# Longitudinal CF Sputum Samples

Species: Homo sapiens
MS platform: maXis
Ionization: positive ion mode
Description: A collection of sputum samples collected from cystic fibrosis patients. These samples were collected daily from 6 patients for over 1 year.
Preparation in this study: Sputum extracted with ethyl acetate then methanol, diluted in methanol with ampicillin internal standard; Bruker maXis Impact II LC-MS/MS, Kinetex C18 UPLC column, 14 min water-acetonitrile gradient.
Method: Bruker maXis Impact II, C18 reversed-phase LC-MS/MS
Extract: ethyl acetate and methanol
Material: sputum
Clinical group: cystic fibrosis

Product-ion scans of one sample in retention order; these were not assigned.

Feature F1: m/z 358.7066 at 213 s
86.097 16
110.072 13
116.075 17
120.079 20
125.069 11
128.110 8
129.101 9
138.067 8
143.079 13
155.081 13
173.127 100
185.106 18
189.032 9
194.131 8
195.113 15
201.118 13
201.136 13
208.157 7
213.140 8
220.104 9
227.175 7
229.158 8
237.137 34
237.214 9
239.117 8
254.162 48
255.163 18
259.154 25
263.139 10
272.177 8
285.079 7
287.151 8
305.158 11
343.655 9
355.229 7
356.238 8

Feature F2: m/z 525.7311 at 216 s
86.097 17
120.080 68
129.101 44
130.063 15
130.105 17
132.084 14
132.103 35
136.077 17
156.117 15
159.093 49
187.086 24
211.145 15
215.144 22
225.061 16
239.086 15
240.137 21
245.076 31
249.159 16
256.103 19
259.112 16
260.198 50
261.202 16
273.134 100
274.134 31
279.166 16
284.105 25
301.129 36
362.098 19
389.252 30
417.137 14
444.170 21
460.197 29
509.711 15
514.170 14
523.055 18
525.730 31

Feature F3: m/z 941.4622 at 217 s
183.146 18
204.079 7
211.142 10
217.156 7
298.187 7
316.149 8
374.210 25
375.213 7
383.267 7
498.323 9
503.246 15
504.249 11
522.243 9
531.206 31
574.310 9
630.996 7
685.359 16
686.345 10
703.358 13
705.391 9
725.800 7
741.345 100
741.449 8
742.349 46
743.362 16
757.231 7
760.390 12
761.395 8
793.101 7
821.710 7
902.407 7
921.820 8
923.447 9
936.967 7
939.427 7
941.470 70

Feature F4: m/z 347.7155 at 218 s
86.100 19
110.071 47
120.085 13
121.083 10
132.102 21
136.073 18
138.067 23
155.080 9
160.040 18
167.118 12
173.125 17
178.135 45
201.059 10
206.091 11
207.106 10
223.153 75
224.155 28
232.095 9
235.156 10
242.146 15
250.166 21
251.149 100
252.156 21
268.179 10
270.184 9
271.170 10
271.190 9
276.120 9
279.166 16
302.169 14
317.221 11
325.712 11
334.188 9
339.674 9
344.172 42
345.173 14

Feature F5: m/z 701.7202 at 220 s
157.132 7
161.090 13
200.141 9
228.134 10
243.136 12
274.131 7
285.148 9
291.136 8
311.148 7
397.144 7
400.214 8
426.194 16
427.203 9
429.223 7
440.284 7
449.242 11
472.252 8
513.259 7
515.718 7
556.294 8
568.180 7
571.343 8
592.875 8
609.781 9
625.360 8
632.796 7
649.355 8
673.556 8
696.041 11
697.981 9
698.496 8
698.833 9
699.301 12
699.757 7
699.812 9
701.724 100

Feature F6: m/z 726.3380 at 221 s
102.052 2
120.069 2
129.101 5
136.079 2
160.100 3
182.081 2
185.167 3
187.106 3
217.091 3
229.155 5
240.134 2
294.181 6
332.127 3
364.111 2
449.225 2
481.282 3
488.689 3
500.269 4
515.732 3
540.757 3
586.244 4
604.305 2
604.791 3
615.355 2
689.053 3
696.378 3
715.322 3
717.334 5
717.855 3
719.308 3
723.016 5
723.330 3
723.849 4
724.009 3
724.374 4
726.339 100

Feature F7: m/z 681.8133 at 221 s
102.054 12
110.071 31
129.099 18
132.101 46
143.116 26
159.077 22
169.097 24
173.126 17
186.122 26
189.122 100
203.134 19
215.134 15
222.109 12
229.156 17
267.116 15
290.171 34
300.154 16
318.169 17
349.185 12
451.206 12
454.237 22
467.734 16
472.216 12
507.301 14
537.249 21
582.238 12
586.332 13
590.243 12
595.756 13
622.297 21
626.298 16
660.231 13

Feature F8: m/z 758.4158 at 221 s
185.166 12
187.108 100
187.142 5
188.109 13
213.160 12
215.137 5
288.153 26
289.159 5
401.236 5
558.308 9
558.801 6
589.287 5
614.841 13
615.336 8
615.844 7
651.373 4
665.366 26
665.869 16
666.370 5
749.411 7
749.906 6
750.363 5
756.376 5
756.719 5
758.415 23

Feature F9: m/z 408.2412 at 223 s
104.054 18
113.072 15
118.087 55
120.082 29
129.103 20
136.075 17
157.095 19
185.102 23
194.129 19
195.120 14
205.115 34
211.145 18
236.146 18
237.133 42
254.160 100
255.161 24
259.150 16
279.157 19
284.152 14
292.185 15
293.159 13
302.173 26
306.189 13
326.169 32
327.187 23
327.700 13
332.171 18
342.697 14
351.699 44
367.244 68
368.244 13
373.238 37
384.202 32
401.230 73
402.229 23
408.247 35

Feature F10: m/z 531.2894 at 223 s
120.082 17
215.139 70
216.144 9
276.041 100
277.046 11
278.037 5
350.689 4
362.203 6
410.225 4
531.286 7

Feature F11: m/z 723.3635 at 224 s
185.165 100
201.125 21
213.159 95
214.163 15
229.154 71
247.127 11
254.056 18
300.189 21
303.124 13
316.111 33
386.175 11
402.210 11
429.193 20
429.226 13
476.207 14
489.208 11
558.261 16
583.297 19
585.315 13
604.305 17
607.815 31
608.811 16
637.373 11
637.868 12
641.658 11
646.651 13
652.308 12
652.659 17
690.675 12
697.749 11
711.024 13
717.033 21
720.387 32
721.383 16
721.431 13
723.366 84

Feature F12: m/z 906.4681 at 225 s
215.139 6
227.169 7
237.130 6
244.087 6
254.058 8
386.180 6
471.247 8
502.233 6
516.423 6
526.279 6
556.332 7
562.231 6
565.162 10
595.263 6
656.842 8
661.308 7
676.302 8
710.763 6
711.381 6
711.976 6
775.331 9
777.450 6
793.953 6
828.358 8
842.403 6
843.399 13
843.628 10
843.854 16
844.124 6
875.029 8
902.506 100
903.397 7
903.515 59
904.513 37
904.633 6
906.467 68

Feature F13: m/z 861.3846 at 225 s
204.089 6
229.120 7
229.157 11
231.170 6
445.232 7
452.249 10
500.281 6
604.195 6
624.692 6
630.800 10
632.294 9
700.297 7
728.312 5
734.266 5
750.310 6
765.718 6
787.915 5
806.814 5
845.343 5
857.128 13
857.822 6
858.451 9
858.934 8
859.137 5
859.339 15
859.455 10
861.392 100

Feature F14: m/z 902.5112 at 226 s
112.088 2
130.086 2
229.152 2
245.163 2
272.165 3
356.224 2
376.212 2
435.195 2
454.268 3
456.274 2
511.302 2
597.194 2
635.253 3
641.347 2
663.003 2
802.979 2
812.606 2
846.629 2
848.144 2
854.264 2
860.322 2
860.890 2
861.147 7
861.386 3
861.631 2
861.886 4
862.044 2
864.418 2
867.369 2
869.327 2
875.616 2
895.904 2
899.504 3
900.331 2
900.617 2
902.506 100

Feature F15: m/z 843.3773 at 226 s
187.137 5
239.094 4
310.148 4
415.229 10
430.150 8
430.198 5
446.242 5
447.259 4
459.239 12
459.282 4
460.246 6
501.184 5
555.954 5
572.219 6
575.251 4
584.207 4
640.288 5
643.263 7
659.306 4
689.296 4
788.917 4
800.887 4
826.352 4
829.051 5
836.152 5
838.036 7
839.085 6
839.367 7
840.332 5
840.852 6
843.379 100

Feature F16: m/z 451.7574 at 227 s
120.081 4
128.107 4
173.129 100
174.130 11
185.097 6
201.122 14
237.134 13
254.159 21
302.169 8
351.701 16
352.203 5
373.234 6
384.201 6
401.229 14

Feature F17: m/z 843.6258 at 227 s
272.121 2
273.071 3
388.092 3
415.237 5
416.225 2
430.157 3
439.253 3
473.182 2
482.325 2
501.181 7
502.190 4
508.222 2
572.217 9
573.218 3
615.332 2
643.253 11
647.326 3
724.431 2
775.345 2
777.373 2
821.394 2
827.392 3
828.391 2
839.288 2
839.354 2
839.418 4
840.372 3
840.427 2
841.409 3
841.474 3
841.792 2
841.913 3
843.628 100

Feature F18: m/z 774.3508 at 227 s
86.097 9
130.047 6
158.043 13
185.131 7
186.092 5
201.138 5
203.121 6
215.135 7
229.159 5
231.062 20
231.109 7
240.102 5
255.149 5
270.154 5
273.071 8
298.137 6
301.147 6
369.181 5
370.083 8
388.098 91
388.274 6
389.106 13
455.181 9
473.190 39
474.195 6
484.172 5
501.183 100
502.187 24
503.184 11
542.318 7
572.219 64
573.219 24
629.233 7
643.270 14
673.683 6
692.227 5

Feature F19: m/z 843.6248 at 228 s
838.871 1
839.126 1
839.372 1
839.610 1
843.624 100

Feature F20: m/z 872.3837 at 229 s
86.097 2
87.057 2
247.107 2
279.139 4
407.188 3
487.255 3
572.223 2
643.247 3
648.198 2
751.907 2
788.268 2
811.350 2
811.447 2
812.291 2
841.579 2
843.362 2
843.619 4
844.127 4
844.506 2
846.478 2
848.127 2
853.377 3
856.857 2
859.865 3
862.603 2
868.125 3
868.392 2
868.462 2
869.637 3
869.879 3
869.974 2
870.123 5
870.415 8
870.623 6
870.865 4
872.382 100

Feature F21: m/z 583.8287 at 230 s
172.108 28
183.075 43
189.125 70
200.102 88
212.102 46
214.116 19
215.138 32
229.155 100
230.158 22
240.094 25
280.164 29
283.141 19
297.189 20
299.205 19
300.157 20
313.183 24
325.151 36
325.188 55
385.224 32
413.219 51
425.749 50
427.227 21
438.228 27
453.251 51
454.246 32
481.287 20
489.770 18
498.300 20
524.277 18
525.291 45
526.295 85
566.324 23
581.328 40
581.662 27
581.993 19
582.328 17

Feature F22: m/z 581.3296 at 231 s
129.103 11
132.101 9
187.106 4
187.150 4
201.122 5
215.142 5
226.119 7
227.172 6
229.156 15
230.156 6
233.147 21
234.151 4
386.180 5
386.249 5
398.232 4
398.278 7
499.335 6
504.283 5
511.366 5
515.222 8
517.339 8
526.301 7
528.301 7
531.970 5
537.977 6
539.757 4
543.636 8
544.308 4
547.785 6
548.275 10
556.788 7
557.280 6
575.323 4
575.669 9
576.316 6
581.331 100

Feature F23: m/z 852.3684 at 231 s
159.077 7
203.071 7
215.053 8
215.139 13
227.099 11
381.238 8
498.222 7
554.109 8
575.840 7
663.617 7
707.760 7
742.295 7
768.811 9
773.373 9
805.375 14
807.609 9
808.014 7
824.777 9
832.459 8
843.376 44
843.647 17
843.881 20
844.122 23
844.898 9
845.113 8
848.879 10
849.139 10
849.356 8
849.635 9
849.878 7
849.946 8
850.156 12
850.370 19
850.787 14
852.367 100

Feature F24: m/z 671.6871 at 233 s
116.073 6
120.082 18
130.063 9
136.075 22
159.091 13
212.140 6
229.156 7
243.153 9
263.139 100
264.141 25
295.173 9
323.175 9
325.164 7
408.155 6
431.204 7
458.242 6
476.922 6
485.302 6
509.205 11
513.297 8
544.289 12
585.305 6
585.342 8
652.511 6
669.300 19
669.500 8
669.879 7

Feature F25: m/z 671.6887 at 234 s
120.080 5
136.075 6
263.139 100
264.142 20
295.176 4
323.171 10
431.211 4
457.262 8
544.291 6
556.327 4
573.786 7
585.301 7
586.311 5

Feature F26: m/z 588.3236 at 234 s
86.096 20
104.051 8
120.082 41
129.104 9
186.126 8
199.180 28
215.138 23
226.083 10
226.115 11
227.178 19
229.126 10
229.158 16
231.095 17
233.164 100
234.165 14
244.098 10
245.187 11
261.158 59
262.162 11
342.203 10
344.154 11
344.180 9
356.210 8
390.202 24
423.251 9
457.273 8
458.258 16
460.251 40
494.264 10
515.793 18
516.310 9
529.775 12
530.291 8
545.337 12
573.332 50
574.339 19

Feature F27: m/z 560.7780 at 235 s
86.097 9
101.072 15
120.081 8
132.101 26
136.077 14
159.092 22
178.082 25
186.085 14
197.126 12
201.127 28
213.086 10
223.107 100
224.112 8
229.148 8
231.115 9
231.166 20
233.164 15
248.142 11
251.101 45
252.101 13
263.134 10
287.135 26
299.173 25
314.175 8
356.237 8
370.167 11
380.149 65
398.168 58
446.238 14
479.226 9
480.236 8
493.227 15
497.230 31
509.233 14
511.251 12
513.514 9

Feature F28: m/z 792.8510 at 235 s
120.080 5
137.043 6
226.123 6
229.154 100
229.195 6
229.212 6
230.157 17
263.135 11
292.101 11
296.063 5
359.213 5
455.179 8
455.222 7
472.209 7
554.271 6
559.233 15
584.221 10
585.307 7
601.330 6
639.874 6
659.306 6
676.294 6
683.637 6
699.249 18
700.236 7
749.612 6
752.292 8
756.095 7
775.073 6
788.381 7
789.433 9
790.396 7
790.882 6

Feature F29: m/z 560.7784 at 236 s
86.097 9
120.081 7
129.103 6
132.101 27
136.075 10
159.090 11
186.087 9
201.122 8
213.087 10
215.140 5
223.108 100
224.110 19
229.114 5
229.155 5
231.169 21
251.102 76
252.106 8
269.123 6
270.107 11
287.135 26
301.109 9
316.147 5
370.173 13
380.145 82
381.148 18
398.166 74
399.170 17
400.220 8
452.218 7
465.233 5
469.240 8
475.213 5
493.229 18
497.235 27
511.249 7
559.271 6

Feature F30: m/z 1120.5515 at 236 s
380.143 2
493.235 3
497.236 2
610.318 2
628.331 38
629.331 15
630.340 4
705.312 2
741.414 5
742.416 4
762.327 3
890.383 7
890.439 2
891.388 3
892.380 2
989.457 10
990.443 5
1120.552 100

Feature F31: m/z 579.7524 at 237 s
85.042 5
136.078 9
169.072 6
201.123 4
212.102 5
215.139 8
219.149 7
221.127 5
223.106 6
229.118 4
231.094 4
248.155 5
251.101 5
259.083 6
262.115 4
263.140 6
303.168 4
330.236 5
355.233 4
380.161 5
389.235 6
424.241 5
451.170 6
500.223 5
500.699 5
511.882 4
514.196 9
523.212 21
523.700 6
523.743 12
524.218 5
532.593 5
573.302 5
576.867 9
577.080 8
579.753 100

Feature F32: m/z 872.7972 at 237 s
136.074 9
279.133 100
280.135 13
389.183 13
407.191 34
459.232 6
464.221 12
511.243 6
538.244 7
544.254 10
570.815 6
571.330 8
586.307 6
614.291 8
658.299 9
682.585 6
714.371 6
729.359 12
730.593 6
780.425 7
795.883 21
797.376 6
835.425 8
862.419 16
863.448 7
868.623 6
869.381 9
869.440 6
869.891 17
870.116 12
870.408 16
870.628 12
870.689 6
870.862 6
872.791 6

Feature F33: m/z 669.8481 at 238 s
120.081 22
159.092 10
169.096 8
214.110 6
217.131 6
229.154 10
231.166 7
235.102 6
237.130 8
263.141 100
264.144 25
300.158 7
313.156 22
314.161 9
323.168 23
327.271 8
329.156 7
330.203 9
425.235 9
513.777 10
515.246 6
539.246 18
540.325 7
568.267 6
573.309 6
585.306 17
586.298 7
599.755 8
607.838 6
628.348 6
637.678 7
651.351 6
661.850 9
667.382 10
667.837 8
669.845 18

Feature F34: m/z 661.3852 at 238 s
101.073 13
120.081 12
136.078 10
143.115 12
159.093 13
167.080 5
171.114 15
185.091 23
185.167 5
188.142 5
215.138 57
216.140 9
219.146 6
229.149 7
231.169 6
246.131 6
247.141 12
248.141 11
270.184 7
271.179 6
276.132 6
280.163 14
298.173 11
299.171 100
300.175 23
362.204 20
397.232 6
415.256 44
417.167 5
418.241 10
446.242 16
447.239 7
472.252 6
473.244 5
543.297 6
658.273 5

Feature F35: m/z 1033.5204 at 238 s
188.099 6
240.171 8
313.148 7
337.144 7
497.234 5
506.303 10
520.232 7
592.262 6
608.055 7
612.290 7
628.334 21
629.338 28
650.406 6
687.305 6
699.244 6
741.432 7
742.400 7
771.356 6
778.400 6
779.732 7
792.415 7
811.412 7
860.801 7
874.009 6
874.045 6
879.007 6
882.710 7
887.833 6
902.419 10
903.422 10
930.898 6
998.549 6
1030.471 6
1030.521 6
1031.660 6
1033.514 100

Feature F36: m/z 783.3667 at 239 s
159.093 9
176.109 5
183.147 43
189.071 5
199.106 6
206.100 6
211.144 36
229.157 10
241.084 9
246.149 5
318.180 10
319.185 6
351.124 5
352.138 4
360.163 5
369.139 100
370.147 10
398.228 5
415.233 73
416.233 21
421.167 8
438.185 5
438.217 5
439.204 6
466.186 46
467.190 9
525.279 5
534.249 10
551.276 21
552.287 9
558.779 6
579.276 15
580.284 7
682.345 6
780.375 5
783.365 6

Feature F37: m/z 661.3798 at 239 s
86.098 15
101.070 26
112.110 8
120.083 14
136.072 13
143.119 36
155.079 9
167.079 12
171.072 8
171.113 39
172.125 9
173.127 8
185.092 32
188.139 19
201.130 11
206.101 7
215.138 71
216.144 17
229.151 12
230.124 11
231.113 10
231.168 23
243.135 9
247.142 10
271.178 14
280.164 21
284.161 7
298.177 14
299.170 100
300.174 20
362.210 32
372.188 13
415.258 35
416.260 13
446.240 25
447.241 9

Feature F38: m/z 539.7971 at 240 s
118.087 20
120.077 7
129.101 10
173.131 8
183.146 8
189.120 19
201.121 17
202.127 9
212.102 46
213.107 8
229.151 7
232.121 11
233.090 7
249.123 12
259.103 7
263.139 100
264.142 22
277.115 8
278.116 8
297.155 83
297.192 10
298.156 17
299.164 6
325.151 49
325.182 22
326.151 19
342.213 11
410.254 9
410.280 7
412.160 7
425.239 13
438.231 23
453.240 21
454.252 7
524.283 23
537.207 8

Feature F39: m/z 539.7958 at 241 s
118.087 4
120.082 4
129.100 20
166.088 10
167.088 6
173.131 20
186.120 4
189.123 12
201.121 19
212.101 41
228.135 5
231.114 6
242.149 6
249.119 14
263.137 100
264.143 9
277.115 7
278.129 4
280.160 7
297.154 88
297.197 4
298.157 10
317.181 5
325.151 50
325.185 24
326.155 7
342.218 8
410.232 8
411.234 5
425.238 5
427.236 6
438.233 24
453.242 32
454.247 12
524.280 12
525.296 5

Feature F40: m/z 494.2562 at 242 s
84.048 8
86.097 25
110.071 40
120.081 14
131.068 9
136.076 39
153.083 8
155.082 41
156.084 8
197.101 21
199.186 13
201.123 14
203.140 19
207.129 10
208.073 17
209.069 10
225.097 100
227.176 8
229.120 9
235.116 21
240.169 13
249.120 8
263.134 8
284.126 9
318.142 17
370.193 17
372.169 23
373.178 10
403.234 20
410.702 30
424.702 67
425.208 19
455.201 10
479.707 8
